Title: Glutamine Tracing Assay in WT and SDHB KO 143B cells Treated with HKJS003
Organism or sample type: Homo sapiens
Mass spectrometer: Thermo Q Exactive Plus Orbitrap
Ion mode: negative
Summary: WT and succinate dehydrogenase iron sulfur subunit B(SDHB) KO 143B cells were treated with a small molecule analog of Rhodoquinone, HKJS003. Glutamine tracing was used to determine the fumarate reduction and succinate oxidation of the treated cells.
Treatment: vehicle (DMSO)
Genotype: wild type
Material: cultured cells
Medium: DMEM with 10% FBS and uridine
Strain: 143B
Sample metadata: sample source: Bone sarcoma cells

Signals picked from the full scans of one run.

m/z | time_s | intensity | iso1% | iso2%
133.051 | 343 | 2.4e6 | - | -
148.043 | 343 | 1.8e6 | - | -
131.083 | 344 | 3.5e6 | 6 | -
106.040 | 348 | 2.4e7 | - | -
148.043 | 348 | 4.5e6 | - | -
121.051 | 348 | 2.1e6 | - | -
149.046 | 348 | 1.1e6 | - | -
89.023 | 353 | 1.1e7 | - | -
203.082 | 353 | 3.2e6 | 11 | -
194.083 | 353 | 8.6e5 | - | -
107.035 | 354 | 1.3e7 | - | -
132.056 | 354 | 7.0e6 | - | -
130.040 | 354 | 2.5e6 | 6 | -
136.051 | 354 | 2.2e6 | 5 | -
123.055 | 354 | 1.6e6 | - | -
121.040 | 354 | 1.0e6 | - | -
228.089 | 354 | 5.8e5 | 12 | -
117.020 | 355 | 5.6e5 | - | -
146.045 | 361 | 2.9e6 | 5 | -
137.035 | 361 | 8.9e5 | - | -
115.075 | 363 | 1.2e6 | - | -
89.023 | 367 | 8.9e6 | - | -
91.029 | 368 | 2.3e6 | - | -
107.035 | 374 | 8.8e6 | - | -
157.123 | 377 | 4.8e6 | - | -
166.054 | 377 | 1.1e6 | - | -
106.040 | 381 | 1.8e7 | - | -
157.123 | 383 | 4.7e6 | - | -
107.035 | 384 | 1.1e7 | - | -
132.056 | 384 | 5.6e6 | - | -
91.029 | 384 | 2.4e6 | - | -
151.025 | 386 | 2.1e6 | - | -
94.979 | 390 | 3.5e6 | - | -
117.068 | 391 | 1.0e6 | - | -
116.071 | 393 | 1.2e7 | 6 | 1
89.023 | 393 | 5.6e6 | - | -
136.051 | 393 | 1.3e6 | - | -
115.075 | 396 | 1.4e6 | - | -
172.957 | 396 | 8.8e5 | - | -
91.029 | 397 | 1.7e6 | - | -
106.040 | 400 | 2.2e7 | - | -
157.122 | 400 | 4.8e6 | - | -
83.024 | 401 | 5.1e6 | - | -
132.056 | 401 | 5.0e6 | - | -
136.051 | 401 | 1.8e6 | 6 | -
114.055 | 403 | 2.2e6 | - | -
107.035 | 407 | 1.1e7 | - | -
91.029 | 407 | 2.8e6 | - | -
148.051 | 407 | 2.6e6 | - | -
136.051 | 407 | 2.1e6 | 5 | -
119.072 | 407 | 1.1e6 | - | -
158.046 | 407 | 6.4e5 | - | -
214.073 | 407 | 6.0e5 | - | -
114.055 | 409 | 3.0e6 | 6 | -
120.069 | 410 | 1.1e6 | - | -
383.123 | 410 | 2.3e6 | 22 | 3
354.032 | 410 | 8.2e5 | - | -
265.044 | 410 | 5.7e5 | - | -
180.066 | 411 | 1.8e7 | 9 | -
202.048 | 413 | 1.0e6 | - | -
129.091 | 417 | 1.5e6 | - | -
157.123 | 419 | 4.9e6 | - | -
91.029 | 420 | 2.3e6 | 6 | -
136.051 | 422 | 2.0e6 | 7 | -
106.040 | 423 | 2.3e7 | - | -
107.035 | 423 | 1.0e7 | - | -
122.035 | 423 | 2.3e6 | 5 | -
107.024 | 423 | 1.5e6 | - | -
124.051 | 423 | 1.4e6 | - | -
98.024 | 423 | 1.4e6 | - | -
108.019 | 423 | 1.2e6 | - | -
90.008 | 423 | 1.2e6 | - | -
82.040 | 423 | 1.1e6 | - | -
111.019 | 423 | 9.1e5 | - | -
94.003 | 423 | 7.1e5 | - | -
161.046 | 423 | 6.9e5 | - | -
117.020 | 423 | 6.2e5 | - | -
106.040 | 427 | 2.3e7 | - | -
132.056 | 427 | 6.0e6 | - | -
135.029 | 432 | 3.1e6 | 5 | -
91.029 | 432 | 1.9e6 | - | -
367.106 | 438 | 8.3e5 | - | -
197.807 | 439 | 2.6e6 | - | -
91.029 | 439 | 2.3e6 | - | -
195.810 | 439 | 1.8e6 | - | -
199.804 | 439 | 1.3e6 | - | -
179.055 | 440 | 1.1e6 | - | -
215.032 | 442 | 1.4e7 | 7 | 33
167.020 | 443 | 5.5e6 | 5 | -
165.837 | 445 | 2.0e6 | - | -
283.030 | 445 | 1.7e6 | 5 | 2
319.007 | 445 | 7.2e5 | 15 | 31
80.916 | 445 | 5.5e5 | - | -
361.008 | 445 | 5.3e5 | - | -
208.934 | 446 | 2.9e6 | - | -
162.842 | 446 | 2.0e6 | - | -
210.931 | 446 | 1.2e6 | - | -
106.040 | 447 | 2.3e7 | - | -
245.043 | 447 | 2.1e6 | 8 | 3
122.035 | 447 | 2.0e6 | - | -
